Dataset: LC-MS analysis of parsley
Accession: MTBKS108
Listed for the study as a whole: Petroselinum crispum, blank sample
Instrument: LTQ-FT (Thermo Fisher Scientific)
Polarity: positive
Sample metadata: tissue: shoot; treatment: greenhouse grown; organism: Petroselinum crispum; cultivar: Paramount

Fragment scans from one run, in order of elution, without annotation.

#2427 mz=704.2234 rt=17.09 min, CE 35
above 10% of base peak	364.930 347.009 450.915 219.040 287.076 668.242 374.998 650.764 520.896 475.311 303.051
below 10%	569.030 495.581 510.994 551.917 632.915 615.069 457.050

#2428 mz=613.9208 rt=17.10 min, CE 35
above 10% of base peak	484.407 479.937 466.312 358.268 485.320 270.251 355.288 399.062 463.946 422.151 478.293 481.401 225.884 596.709

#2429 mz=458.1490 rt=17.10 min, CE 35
above 10% of base peak	413.081 394.974 376.716
below 10%	359.007

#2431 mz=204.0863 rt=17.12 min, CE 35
above 10% of base peak	168.001 186.056 145.023 114.010 125.984 137.922 144.036 186.988 156.098 95.997 162.018 158.016 126.922 85.001
below 10%	132.025 162.979 82.888 96.956

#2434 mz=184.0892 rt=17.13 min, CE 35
above 10% of base peak	165.903 86.045 156.007 148.145 161.082 137.927 142.943 124.895 140.117 59.919
below 10%	142.106 167.011 97.921 141.180 111.990 137.142 153.001

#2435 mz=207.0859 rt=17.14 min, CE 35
above 10% of base peak	189.012 151.073 133.047 145.057 170.951 127.012 88.955 128.962 146.942 160.908 178.973
below 10%	175.073 161.976 110.959 165.079 122.992

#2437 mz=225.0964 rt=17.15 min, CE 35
above 10% of base peak	207.038 208.968 183.894 104.954 189.077 162.842 208.093
below 10%	197.113 179.103 146.986 169.101 182.929 165.136 108.929 99.999 155.063

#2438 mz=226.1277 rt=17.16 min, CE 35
above 10% of base peak	208.898 208.043 190.949
below 10%	179.965

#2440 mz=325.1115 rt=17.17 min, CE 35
above 10% of base peak	268.197 269.250

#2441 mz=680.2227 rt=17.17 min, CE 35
above 10% of base peak	472.805 365.081 645.253 364.407 280.770 470.989 453.022 643.769 341.191 254.854 662.299 305.294 544.133 453.878 594.973 298.843 497.246 488.865

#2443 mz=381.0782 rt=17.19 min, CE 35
above 10% of base peak	362.967 319.079 200.966 219.005 251.155 291.000 344.970
below 10%	337.073 130.055 274.853 233.966 247.025 265.000

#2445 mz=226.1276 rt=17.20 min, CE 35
above 10% of base peak	208.964 208.176 191.021 162.853
below 10%	180.057
